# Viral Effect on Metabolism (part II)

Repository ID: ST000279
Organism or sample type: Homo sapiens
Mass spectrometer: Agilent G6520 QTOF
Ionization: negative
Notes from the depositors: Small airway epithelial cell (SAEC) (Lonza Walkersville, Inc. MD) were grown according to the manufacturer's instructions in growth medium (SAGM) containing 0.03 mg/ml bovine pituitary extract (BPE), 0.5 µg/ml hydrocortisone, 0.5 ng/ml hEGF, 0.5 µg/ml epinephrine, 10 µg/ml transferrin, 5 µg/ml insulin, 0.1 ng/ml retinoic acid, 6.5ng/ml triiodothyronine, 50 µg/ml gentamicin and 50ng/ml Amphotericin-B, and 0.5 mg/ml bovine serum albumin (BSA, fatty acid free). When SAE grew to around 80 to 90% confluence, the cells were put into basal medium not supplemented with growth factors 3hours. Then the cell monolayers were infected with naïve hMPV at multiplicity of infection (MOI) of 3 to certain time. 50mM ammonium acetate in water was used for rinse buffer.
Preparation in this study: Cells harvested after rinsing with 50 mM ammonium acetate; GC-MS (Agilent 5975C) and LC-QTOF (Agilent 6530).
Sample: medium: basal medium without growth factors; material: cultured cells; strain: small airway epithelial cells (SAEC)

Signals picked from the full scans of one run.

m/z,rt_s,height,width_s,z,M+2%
365.263,339,1.4e3,60,-,-
204.913,339,1.3e3,115,-,-
430.974,340,2.0e3,208,-,-
325.025,340,1.9e3,9,-,-
248.053,340,1.7e3,16,-,-
258.922,340,1.2e3,13,-,-
132.936,341,1.4e3,77,-,-
248.050,342,1.6e3,6,-,-
343.084,342,1.1e3,9,-,-
432.261,343,1.4e3,107,-,-
232.921,343,1.1e3,7,-,-
192.070,344,1.3e3,102,-,-
416.267,345,1.1e3,87,-,-
115.040,346,2.1e3,47,-,-
433.291,346,1.8e3,73,-,-
832.511,346,1.4e3,17,-,-
289.075,346,1.4e3,33,-,-
352.037,347,1.7e3,59,-,-
571.287,347,1.6e3,50,-,-
850.502,348,1.1e3,27,1,-
187.134,350,2.8e3,55,-,-
774.560,350,2.3e3,20,1,-
772.544,350,1.8e3,27,-,-
194.986,351,1.3e3,29,-,-
325.021,352,1.3e3,17,-,-
192.069,353,1.2e3,5,-,-
826.500,354,2.4e3,31,-,-
701.512,354,1.1e3,30,1,-
770.531,354,1.1e3,29,-,-
388.815,355,1.1e3,137,-,-
263.039,356,1.8e3,17,-,-
135.033,356,1.3e3,46,-,-
301.071,357,1.6e3,33,-,-
827.503,358,1.2e3,25,1,-
248.061,360,1.1e3,10,-,-
824.485,361,1.7e3,29,-,-
137.026,361,1.7e3,34,-,-
352.044,361,1.6e3,6,-,-
269.246,361,1.3e3,30,-,-
265.025,361,1.2e3,4,-,-
419.244,362,1.2e3,39,-,-
806.492,362,1.1e3,36,-,-
372.108,364,2.5e3,54,-,-
289.070,365,1.4e3,7,-,-
180.991,367,3.2e3,223,-,-
366.052,368,2.1e3,53,-,-
279.083,368,1.3e3,45,-,-
343.085,368,1.1e3,5,-,-
291.096,368,1.1e3,5,-,-
763.521,370,3.1e3,22,1,-
269.044,370,1.8e3,48,-,-
343.083,372,1.1e3,16,-,-
794.949,373,2.2e3,227,-,-
798.470,373,2.1e3,26,-,-
744.516,374,2.0e3,27,1,-
235.044,374,1.1e3,8,-,-
134.973,375,1.3e3,63,-,-
98.952,375,1.3e3,57,-,-
761.755,375,1.1e3,13,-,-
291.102,376,1.4e3,13,-,-
415.154,376,1.1e3,14,-,-
781.479,377,1.7e3,33,-,-
301.070,377,1.5e3,18,-,-
289.071,378,1.3e3,7,-,-
780.478,380,2.8e3,23,-,-
756.475,380,1.9e3,32,1,-
174.957,380,1.3e3,19,-,-
799.473,381,1.2e3,31,-,-
174.059,382,2.0e3,142,-,-
289.077,382,1.3e3,8,-,-
719.505,383,2.0e3,26,1,-
176.984,383,1.9e3,118,-,-
293.178,383,1.5e3,67,-,-
232.921,383,1.4e3,20,-,-
244.986,383,1.2e3,39,-,-
263.042,385,2.0e3,24,-,-
844.946,385,1.7e3,231,-,-
116.999,385,1.1e3,12,-,-
307.015,386,1.5e3,38,1,-
352.856,386,1.1e3,47,-,-
351.091,387,1.7e3,20,-,-
210.917,387,1.2e3,115,-,-
754.461,388,2.1e3,22,-,-
237.091,388,1.1e3,51,-,-
318.147,389,1.1e3,65,-,-
287.101,390,1.7e3,82,-,-
316.063,390,1.1e3,20,-,-
174.959,390,1.1e3,8,-,-
116.962,391,3.1e3,151,-,-
115.076,391,2.4e3,110,-,-
730.463,391,1.9e3,24,1,-
694.955,391,1.8e3,233,-,-
194.987,391,1.4e3,135,-,-
581.366,391,1.3e3,53,-,-
116.998,391,1.2e3,40,-,-
194.939,392,1.8e3,129,-,-
327.014,392,1.6e3,21,-,-
265.031,392,1.2e3,16,-,-
325.022,394,3.2e3,46,-,-
339.033,394,2.7e3,51,-,-
183.007,394,1.3e3,62,-,-
173.958,395,1.3e3,197,-,-
345.088,396,2.2e3,14,-,-
755.460,396,1.5e3,37,-,-
132.997,396,1.5e3,64,-,-
195.048,396,1.1e3,16,-,-
250.035,396,1.1e3,10,-,-
122.968,397,2.0e3,107,-,-
365.264,397,1.5e3,27,-,-
188.939,398,1.4e3,71,-,-
263.042,399,2.3e3,14,-,-
307.011,399,1.6e3,15,-,-
341.029,399,1.5e3,28,-,-
269.247,399,1.5e3,149,-,-
267.080,400,2.5e3,70,-,-
138.941,400,1.7e3,135,-,-
234.047,400,1.4e3,57,-,-
242.177,401,2.3e3,76,-,-
255.027,401,2.2e3,117,-,-
258.920,401,1.4e3,21,-,-
232.923,401,1.3e3,19,-,-
388.134,401,1.2e3,15,-,-
419.239,401,1.1e3,14,-,-
220.065,402,1.9e3,84,-,-
352.037,404,1.2e3,21,-,-
257.047,405,1.8e3,129,-,-
276.051,405,1.8e3,41,-,-
448.261,405,1.2e3,45,-,-
242.174,406,2.2e3,8,-,-
327.015,406,1.5e3,7,-,-
261.057,407,2.3e3,59,-,-
174.959,407,1.3e3,14,-,-
275.104,410,2.0e3,40,-,-
433.290,410,1.6e3,44,-,-
334.143,410,1.1e3,51,-,-
316.066,411,1.3e3,22,-,-
744.952,412,1.9e3,237,-,-
416.266,412,1.2e3,27,-,-
327.014,413,1.6e3,12,-,-
289.070,413,1.5e3,20,-,-
192.069,414,1.6e3,82,-,-
311.168,415,1.6e3,77,-,-
265.028,415,1.3e3,48,-,-
181.069,416,2.5e3,53,-,-
291.102,416,1.6e3,17,-,-
140.033,416,1.2e3,16,-,-
263.042,417,2.2e3,19,-,-
287.101,418,1.7e3,103,-,-
344.982,418,1.5e3,30,-,-
195.048,418,1.3e3,5,-,-
286.047,418,1.1e3,5,-,-
392.136,419,1.5e3,32,-,-
317.092,420,1.2e3,12,-,-
293.174,421,1.1e3,7,-,-
325.184,422,1.4e3,61,-,-
165.022,422,1.1e3,30,-,-
74.025,423,2.8e3,82,-,-
391.093,424,1.3e3,78,-,-
347.009,424,1.2e3,39,-,-
223.013,425,1.7e3,20,-,-
388.132,425,1.2e3,33,-,-
263.036,426,2.6e3,29,-,-
223.017,426,1.6e3,12,-,-
341.015,426,1.3e3,15,-,-
359.068,427,2.6e3,68,-,-
330.110,427,2.1e3,5,-,-
348.118,427,2.1e3,28,-,-
205.050,427,1.9e3,15,-,-
365.100,427,1.1e3,11,-,-
265.023,427,1.1e3,15,-,-
311.168,428,1.4e3,67,-,-
237.090,428,1.4e3,25,-,-
262.075,429,1.4e3,8,-,-
276.051,430,1.1e3,10,-,-
174.058,432,1.2e3,43,-,-
192.067,432,1.1e3,11,-,-
125.006,433,1.4e3,18,-,-
555.094,433,1.4e3,11,-,-
359.130,434,1.7e3,31,-,-
315.116,435,2.2e3,11,-,-
194.056,435,1.8e3,185,-,-
435.117,435,1.6e3,66,-,-
331.086,437,3.1e3,64,-,-
274.052,437,1.3e3,6,-,-
427.172,437,1.1e3,19,-,-
319.026,438,2.1e3,76,-,-
373.063,438,1.8e3,32,-,-
426.155,439,1.3e3,17,-,-
223.018,439,1.2e3,9,-,-
279.007,439,1.1e3,37,-,-
129.051,440,2.4e3,26,-,-
513.110,442,1.7e3,56,-,-
498.220,443,1.5e3,62,-,-
146.173,443,1.3e3,17,-,-
344.979,444,1.5e3,11,-,-
386.817,444,1.1e3,154,-,-
242.076,445,1.8e3,30,-,-
242.074,446,1.8e3,19,-,-
300.113,446,1.1e3,35,-,-
291.126,448,2.6e3,57,-,-
129.091,448,1.4e3,8,-,-
274.054,448,1.1e3,22,-,-
124.998,450,2.3e3,33,-,-
681.159,450,1.2e3,25,-,-
292.058,452,2.5e3,44,-,-
455.181,452,1.7e3,64,-,-
237.090,452,1.2e3,49,-,-
389.038,453,1.4e3,10,-,-
267.081,455,1.9e3,29,-,-
190.054,455,1.7e3,77,-,-
426.152,456,1.8e3,46,-,-
237.091,457,1.1e3,11,-,-
144.995,458,1.8e3,52,-,-
389.034,459,1.3e3,6,-,-
427.179,459,1.1e3,33,-,-
223.014,460,1.3e3,24,-,-
135.971,461,1.3e3,76,-,-
359.129,463,1.3e3,15,-,-
253.019,464,1.6e3,41,-,-
341.010,464,1.1e3,42,-,-
192.070,464,1.1e3,24,-,-
158.082,465,1.6e3,92,-,-
389.039,465,1.1e3,13,-,-
129.048,466,2.3e3,66,-,-
681.162,466,1.4e3,54,-,-
293.177,466,1.4e3,53,-,-
455.184,468,1.3e3,16,-,-
223.012,470,1.4e3,11,-,-
344.098,470,1.4e3,21,-,-
384.143,472,2.9e3,68,-,-
261.059,472,1.5e3,22,-,-
243.038,472,1.2e3,61,-,-
771.461,472,1.1e3,60,-,-
146.174,473,1.4e3,18,-,-
325.183,473,1.4e3,53,-,-
279.005,473,1.1e3,31,-,-
129.089,474,1.7e3,54,-,-
499.137,474,1.4e3,58,-,-
124.995,476,2.3e3,36,-,-
344.980,476,1.4e3,91,-,-
330.099,477,3.3e3,9,-,-
833.238,477,1.9e3,53,-,-
530.965,478,1.1e3,30,-,-
263.034,479,2.5e3,34,-,-
336.098,479,1.6e3,71,-,-
519.118,480,2.4e3,62,-,-
498.139,480,2.1e3,59,-,-
650.218,480,1.7e3,30,-,-
223.013,480,1.4e3,15,-,-
439.185,480,1.2e3,68,-,-
541.112,480,1.1e3,30,-,-
666.190,480,1.1e3,32,-,-
373.059,482,2.4e3,10,1,-
503.144,483,3.3e3,35,1,-
168.046,483,2.7e3,82,-,-
817.265,483,1.8e3,31,-,-
293.177,483,1.3e3,10,-,-
494.968,484,1.7e3,97,-,-
375.119,485,2.1e3,78,1,-
444.974,485,1.7e3,34,-,-
707.171,486,1.5e3,20,-,-
223.017,487,1.1e3,27,-,-
174.058,487,1.1e3,7,-,-
671.196,487,1.1e3,24,-,-
146.174,488,1.4e3,28,-,-
723.145,489,1.3e3,13,-,-
555.095,490,2.4e3,34,1,50
311.168,491,1.3e3,106,-,-
248.047,491,1.3e3,8,-,-
119.135,492,1.2e3,12,-,-
613.055,493,1.2e3,13,-,-
389.039,495,1.9e3,22,-,-
365.262,495,1.3e3,14,-,-
447.000,498,1.8e3,26,-,-
393.052,498,1.3e3,30,-,-
289.076,498,1.1e3,27,-,-
444.994,501,2.8e3,28,1,-
599.077,501,1.3e3,27,-,-
325.184,502,1.2e3,37,-,-
220.993,503,1.7e3,12,-,-
206.021,503,1.3e3,33,-,-
138.019,503,1.1e3,14,-,-
388.131,504,1.4e3,30,-,-
657.034,504,1.4e3,18,-,-
194.990,504,1.2e3,17,-,-
251.075,504,1.1e3,16,-,-
502.960,505,1.5e3,24,-,-
336.907,505,1.1e3,28,-,-
562.917,505,1.1e3,7,-,-
597.079,506,2.0e3,25,-,-
331.090,506,1.1e3,8,-,-
309.077,508,1.8e3,37,-,-
119.135,508,1.2e3,5,-,-
137.035,509,2.2e3,71,-,-
504.958,509,1.3e3,27,-,-
257.069,509,1.3e3,10,-,-
272.086,510,2.2e3,37,-,-
380.070,510,1.5e3,33,-,-
881.024,510,1.5e3,317,-,-
207.199,510,1.1e3,45,-,-
430.032,510,1.1e3,28,-,-
323.111,511,1.1e3,28,-,-
486.987,512,3.2e3,25,-,-
488.984,512,3.0e3,25,1,42
322.937,512,1.4e3,6,-,-
655.038,512,1.2e3,24,-,-
502.252,512,1.1e3,22,-,-
548.940,513,1.4e3,18,-,-
334.910,513,1.3e3,27,-,-
487.278,514,1.5e3,50,-,-
257.064,514,1.5e3,22,-,-
604.900,515,1.3e3,20,-,-
125.001,515,1.1e3,13,-,-
225.002,516,2.9e3,39,-,-
544.953,516,2.7e3,17,-,-
380.889,516,1.8e3,20,-,-
546.943,517,2.2e3,22,-,-
376.895,518,2.9e3,19,-,-
392.866,518,1.1e3,16,-,-
276.049,520,2.3e3,44,-,-
394.867,520,1.2e3,29,-,-
233.001,521,1.8e3,45,-,-
330.979,521,1.7e3,35,-,-
325.185,521,1.2e3,24,-,-
282.959,522,1.1e3,19,-,-
180.994,523,2.5e3,35,-,-
436.851,523,2.2e3,17,-,-
250.040,523,2.0e3,40,-,-
339.036,523,1.8e3,30,-,-
438.848,523,1.4e3,18,-,-
262.062,524,1.4e3,28,-,-
154.880,524,1.3e3,23,-,-
150.886,525,2.8e3,23,-,-
269.979,525,1.9e3,22,-,-
434.855,525,1.4e3,19,-,-
213.032,525,1.2e3,5,-,-
327.015,525,1.1e3,22,-,-
134.895,526,2.3e3,93,-,-
189.010,526,1.5e3,17,-,-
494.807,526,1.2e3,19,-,-
236.063,526,1.2e3,18,-,-
345.089,527,3.0e3,100,1,58
152.883,527,2.8e3,25,-,-
199.804,527,2.1e3,50,-,-
316.066,527,1.9e3,20,-,-
444.971,527,1.2e3,55,-,-
208.937,527,1.1e3,8,-,-
318.056,528,1.2e3,9,-,-
268.800,529,3.5e3,22,-,-
266.803,529,2.4e3,19,-,-
521.060,529,2.0e3,17,-,-
265.027,529,1.7e3,17,-,-
325.014,529,1.4e3,15,-,-
419.086,529,1.4e3,25,-,-
307.008,529,1.3e3,25,-,-
277.051,529,1.2e3,31,-,-
162.839,530,3.4e3,80,-,-
523.055,530,1.5e3,18,-,-
270.797,531,2.6e3,19,-,-
638.969,531,1.2e3,17,-,-
547.212,532,1.8e3,65,-,-
484.898,532,1.3e3,22,-,-
405.072,532,1.3e3,53,-,-
119.136,532,1.3e3,23,-,-
579.019,532,1.1e3,8,-,-
161.995,533,2.1e3,41,-,-
262.062,533,1.9e3,60,-,-
309.081,533,1.6e3,44,-,-
289.073,533,1.5e3,14,-,-
605.997,533,1.1e3,18,-,-
202.055,533,1.1e3,8,-,-
463.100,534,2.6e3,19,1,41
405.140,534,2.2e3,20,-,-
164.836,534,1.3e3,39,-,-
474.921,535,1.3e3,14,-,-
590.253,535,1.2e3,73,-,-
486.896,536,1.8e3,17,-,-
530.060,536,1.8e3,42,-,-
275.051,536,1.5e3,56,-,-
480.965,536,1.4e3,16,-,-
430.963,536,1.3e3,14,-,-
532.062,536,1.3e3,41,-,-
488.896,536,1.3e3,9,-,-
223.021,536,1.2e3,22,-,-
471.924,536,1.2e3,22,-,-
419.082,536,1.1e3,15,-,-
316.067,537,1.5e3,10,-,-
665.223,537,1.2e3,25,-,-
413.967,537,1.1e3,20,-,-
472.100,538,3.2e3,38,1,-
368.982,538,2.1e3,68,-,-
339.037,538,1.3e3,65,-,-
413.107,538,1.3e3,28,-,-
744.970,539,1.4e3,63,-,-
388.819,540,1.2e3,40,-,-
204.088,540,1.1e3,21,-,-
180.998,541,1.9e3,34,-,-
388.131,542,1.5e3,42,-,-
318.048,542,1.3e3,9,-,-
205.052,542,1.1e3,14,-,-
